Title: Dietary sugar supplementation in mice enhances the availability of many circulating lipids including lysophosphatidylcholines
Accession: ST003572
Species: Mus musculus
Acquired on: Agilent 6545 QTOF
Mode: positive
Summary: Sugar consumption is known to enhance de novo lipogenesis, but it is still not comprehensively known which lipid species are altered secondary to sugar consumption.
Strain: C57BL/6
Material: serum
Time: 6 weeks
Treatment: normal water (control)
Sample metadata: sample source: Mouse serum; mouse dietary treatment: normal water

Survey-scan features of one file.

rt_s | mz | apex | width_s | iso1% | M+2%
1290 | 967.7 | 4.5e2 | 3 | - | -
1292 | 609.6 | 3.5e2 | 4 | - | -
1294 | 671.5 | 1.3e3 | 7 | 58 | -
1294 | 681.6 | 3.3e2 | 4 | - | -
1295 | 709.6 | 5.9e2 | 9 | - | -
1295 | 892.5 | 3.8e2 | 46 | - | -
1295 | 716.4 | 4.6e2 | 29 | - | -
1296 | 908.6 | 3.3e2 | 11 | - | -
1296 | 748.5 | 5.0e2 | 92 | - | -
1297 | 605.5 | 7.4e2 | 6 | 42 | -
1298 | 737.8 | 1.3e3 | 6 | - | -
1298 | 651.6 | 1.0e3 | 5 | 33 | -
1298 | 751.8 | 6.4e2 | 6 | 59 | -
1298 | 633.6 | 5.0e2 | 2 | - | -
1298 | 674.6 | 5.0e2 | 5 | - | -
1298 | 792.6 | 3.7e2 | 3 | - | -
1298 | 891.7 | 3.1e2 | 7 | - | -
1298 | 440.4 | 3.3e2 | 10 | - | -
1298 | 688.6 | 3.2e2 | 3 | - | -
1299 | 959.7 | 3.4e2 | 7 | - | -
1299 | 673.6 | 1.7e3 | 6 | - | -
1299 | 738.8 | 1.1e3 | 4 | - | -
1299 | 632.6 | 9.2e2 | 5 | 52 | -
1299 | 943.7 | 8.3e2 | 12 | 78 | -
1299 | 288.9 | 3.9e2 | 26 | - | -
1300 | 938.7 | 9.3e2 | 12 | 61 | -
1300 | 725.5 | 5.4e2 | 8 | - | -
1300 | 663.5 | 2.9e2 | 9 | - | -
1300 | 631.6 | 1.3e3 | 13 | 48 | -
1300 | 790.7 | 8.4e2 | 5 | - | -
1300 | 626.6 | 4.5e2 | 6 | - | -
1300 | 749.7 | 4.1e2 | 4 | - | -
1301 | 748.7 | 3.9e2 | 7 | - | -
1301 | 529.5 | 3.0e2 | 4 | - | -
1301 | 734.6 | 1.1e3 | 5 | - | -
1301 | 669.5 | 3.6e2 | 4 | - | -
1301 | 684.6 | 3.1e2 | 3 | - | -
1301 | 936.6 | 2.8e2 | 8 | - | -
1302 | 804.7 | 3.9e2 | 3 | - | -
1302 | 216.9 | 3.3e2 | 7 | - | -
1302 | 791.7 | 4.7e2 | 7 | - | -
1302 | 862.7 | 4.5e2 | 10 | 70 | -
1302 | 937.7 | 3.1e2 | 5 | - | -
1303 | 867.6 | 5.4e2 | 10 | 70 | -
1303 | 1058.8 | 4.4e2 | 4 | 82 | -
1303 | 932.7 | 3.9e2 | 3 | - | -
1303 | 1009.7 | 8.9e2 | 6 | 76 | -
1304 | 635.6 | 4.5e2 | 5 | - | -
1304 | 912.7 | 3.2e2 | 8 | - | -
1305 | 917.7 | 3.0e2 | 8 | - | -
1305 | 383.3 | 1.7e3 | 6 | 31 | -
1305 | 774.7 | 4.3e2 | 6 | - | -
1307 | 723.6 | 5.0e2 | 5 | - | -
1307 | 752.6 | 2.9e2 | 10 | - | -
1307 | 936.6 | 2.8e2 | 3 | - | -
1308 | 717.5 | 4.7e2 | 4 | - | -
1309 | 683.6 | 6.4e2 | 5 | - | -
1309 | 684.6 | 5.4e2 | 3 | - | -
1309 | 716.4 | 3.4e2 | 5 | - | -
1309 | 678.6 | 2.8e2 | 2 | - | -
1310 | 367.3 | 4.3e2 | 8 | - | -
1310 | 734.6 | 1.5e3 | 8 | - | -
1310 | 673.6 | 2.9e2 | 2 | - | -
1310 | 220.9 | 2.9e2 | 7 | - | -
1311 | 657.6 | 1.5e3 | 6 | 52 | -
1311 | 736.6 | 1.1e3 | 8 | - | -
1311 | 652.6 | 8.0e2 | 5 | 51 | -
1311 | 647.5 | 3.4e2 | 5 | - | -
1312 | 735.6 | 8.5e2 | 9 | - | -
1312 | 670.5 | 4.3e2 | 7 | - | -
1312 | 440.4 | 3.1e2 | 6 | - | -
1313 | 652.7 | 3.5e2 | 3 | - | -
1313 | 749.7 | 3.5e2 | 10 | - | -
1313 | 216.9 | 3.0e2 | 9 | - | -
1313 | 786.7 | 2.8e2 | 2 | - | -
1314 | 283.3 | 9.3e2 | 23 | - | -
1314 | 935.7 | 6.9e2 | 6 | 85 | -
1314 | 783.6 | 5.5e2 | 8 | 71 | -
1314 | 707.5 | 3.6e2 | 3 | - | -
1314 | 800.7 | 3.3e2 | 5 | - | -
1314 | 685.6 | 3.2e2 | 5 | - | -
1314 | 984.8 | 1.0e3 | 5 | 73 | -
1314 | 772.7 | 7.8e2 | 6 | 52 | -
1315 | 1035.7 | 9.7e2 | 6 | 83 | -
1315 | 695.6 | 4.8e2 | 7 | - | -
1315 | 998.8 | 3.8e2 | 3 | - | -
1315 | 888.7 | 1.0e3 | 7 | 70 | -
1315 | 1084.8 | 8.5e2 | 5 | 64 | -
1315 | 963.7 | 3.7e2 | 4 | - | -
1316 | 909.6 | 2.8e2 | 3 | - | -
1316 | 936.6 | 2.7e2 | 4 | - | -
1316 | 893.7 | 8.5e2 | 4 | 67 | -
1317 | 1034.8 | 7.7e2 | 8 | 75 | -
1317 | 958.8 | 4.0e2 | 6 | 83 | -
1317 | 663.5 | 2.9e2 | 6 | - | -
1318 | 985.7 | 7.1e2 | 11 | 89 | -
1320 | 792.6 | 3.7e2 | 5 | - | -
1322 | 303.2 | 4.9e2 | 7 | - | -
1322 | 672.6 | 7.8e2 | 5 | - | -
1322 | 727.5 | 7.1e2 | 5 | 46 | -
1322 | 936.3 | 6.3e2 | 6 | - | -
1322 | 669.5 | 5.9e2 | 17 | 58 | -
1323 | 647.5 | 3.0e2 | 4 | - | -
1323 | 671.6 | 1.9e3 | 9 | 40 | -
1323 | 933.3 | 1.4e3 | 6 | 75 | -
1323 | 790.7 | 4.9e2 | 6 | - | -
1324 | 1011.8 | 1.5e3 | 2 | - | -
1324 | 935.3 | 9.6e2 | 7 | - | -
1324 | 996.7 | 5.0e2 | 4 | - | -
1324 | 937.3 | 3.0e2 | 6 | - | -
1325 | 751.7 | 5.2e2 | 4 | - | -
1325 | 776.7 | 1.5e3 | 10 | 60 | -
1325 | 748.7 | 7.1e2 | 14 | 73 | -
1325 | 752.7 | 5.0e2 | 4 | - | -
1325 | 706.6 | 3.5e2 | 4 | - | -
1326 | 750.7 | 8.5e2 | 6 | - | -
1326 | 370.4 | 8.0e2 | 17 | - | -
1326 | 1004.7 | 5.7e2 | 4 | - | -
1326 | 864.6 | 3.1e2 | 5 | - | -
1327 | 1003.7 | 5.3e2 | 4 | - | -
1327 | 1061.8 | 5.2e2 | 3 | - | -
1327 | 981.8 | 5.1e2 | 7 | 91 | -
1327 | 515.4 | 5.0e2 | 63 | - | -
1327 | 798.7 | 1.5e3 | 5 | - | -
1327 | 996.8 | 5.4e2 | 4 | 58 | -
1327 | 1111.9 | 4.2e2 | 2 | - | -
1327 | 1110.8 | 3.4e2 | 4 | - | -
1328 | 1045.7 | 1.0e3 | 5 | 74 | -
1328 | 812.7 | 8.2e2 | 5 | 59 | -
1328 | 1013.7 | 6.8e2 | 6 | - | -
1328 | 1030.7 | 6.4e2 | 8 | 64 | -
1328 | 1074.8 | 4.7e2 | 5 | 92 | -
1328 | 733.6 | 3.9e2 | 12 | - | -
1329 | 1060.8 | 1.3e3 | 5 | 79 | -
1329 | 1016.8 | 1.0e3 | 5 | 102 | -
1329 | 799.7 | 9.6e2 | 5 | - | -
1329 | 1022.7 | 3.4e2 | 5 | - | -
1329 | 368.3 | 4.5e2 | 10 | - | -
1329 | 958.8 | 3.4e2 | 7 | - | -
1330 | 934.8 | 5.6e2 | 8 | 73 | -
1330 | 864.7 | 1.4e3 | 7 | 58 | 24
1330 | 724.7 | 5.5e2 | 5 | - | -
1330 | 1021.7 | 5.4e2 | 5 | - | -
1330 | 960.8 | 4.6e2 | 12 | - | -
1330 | 792.6 | 2.9e2 | 7 | - | -
1331 | 367.3 | 1.5e3 | 13 | - | -
1331 | 780.7 | 9.3e2 | 6 | 63 | -
1331 | 696.6 | 6.2e2 | 6 | 66 | -
1331 | 993.8 | 5.9e2 | 5 | - | -
1331 | 892.7 | 3.3e2 | 4 | - | -
1331 | 869.7 | 7.8e2 | 7 | 72 | -
1331 | 762.7 | 6.3e2 | 6 | 64 | -
1331 | 939.7 | 3.0e2 | 2 | - | -
1332 | 659.6 | 8.0e2 | 15 | - | -
1332 | 701.5 | 6.6e2 | 4 | - | -
1332 | 893.7 | 3.1e2 | 3 | - | -
1333 | 752.7 | 1.1e3 | 6 | - | -
1333 | 633.6 | 4.5e2 | 4 | - | -
1333 | 961.8 | 3.2e2 | 8 | - | -
1334 | 702.6 | 4.3e2 | 3 | 72 | -
1334 | 634.5 | 3.4e2 | 6 | - | -
1335 | 663.5 | 3.4e2 | 6 | - | -
1335 | 937.7 | 3.4e2 | 2 | - | -
1335 | 647.6 | 6.7e2 | 9 | 62 | -
1336 | 660.6 | 3.9e2 | 14 | - | -
1336 | 637.6 | 4.7e2 | 12 | - | -
1337 | 959.7 | 3.5e2 | 4 | - | -
1337 | 766.7 | 4.0e2 | 3 | - | -
1338 | 954.8 | 1.1e3 | 5 | 66 | -
1338 | 757.6 | 4.1e2 | 5 | - | -
1338 | 1056.7 | 8.6e2 | 6 | 71 | -
1338 | 1029.7 | 6.7e2 | 6 | 85 | -
1338 | 822.7 | 6.5e2 | 5 | 74 | -
1338 | 1022.8 | 5.9e2 | 3 | - | -
1339 | 882.7 | 1.8e3 | 5 | - | -
1339 | 1039.7 | 7.4e2 | 6 | 79 | -
1339 | 197.1 | 4.8e2 | 4 | - | -
1339 | 817.6 | 1.2e3 | 7 | 67 | 22
1339 | 795.6 | 1.1e3 | 5 | 71 | -
1339 | 989.7 | 1.1e3 | 8 | 34 | -
1339 | 937.7 | 4.9e2 | 3 | - | -
1339 | 864.7 | 4.1e2 | 3 | - | -
1339 | 1008.8 | 3.8e2 | 5 | 74 | -
1339 | 893.5 | 2.9e2 | 5 | - | -
1340 | 1000.8 | 1.6e3 | 6 | 78 | -
1340 | 654.6 | 8.2e2 | 7 | 46 | -
1340 | 883.7 | 1.3e3 | 5 | 44 | -
1340 | 1042.8 | 8.5e2 | 5 | 97 | -
1340 | 798.7 | 6.6e2 | 5 | - | -
1340 | 839.7 | 3.4e2 | 4 | - | -
1341 | 319.2 | 1.0e3 | 5 | - | -
1341 | 1086.9 | 6.8e2 | 5 | 91 | -
1341 | 628.6 | 3.5e2 | 3 | - | -
1341 | 1021.7 | 1.5e3 | 5 | 72 | -
1341 | 283.3 | 7.9e2 | 6 | - | -
1341 | 840.7 | 5.1e2 | 20 | 67 | -
1341 | 991.8 | 3.7e2 | 3 | - | -
1341 | 633.6 | 3.6e2 | 3 | - | -
1342 | 731.6 | 5.9e2 | 5 | - | -
1342 | 709.6 | 1.3e3 | 6 | 54 | -
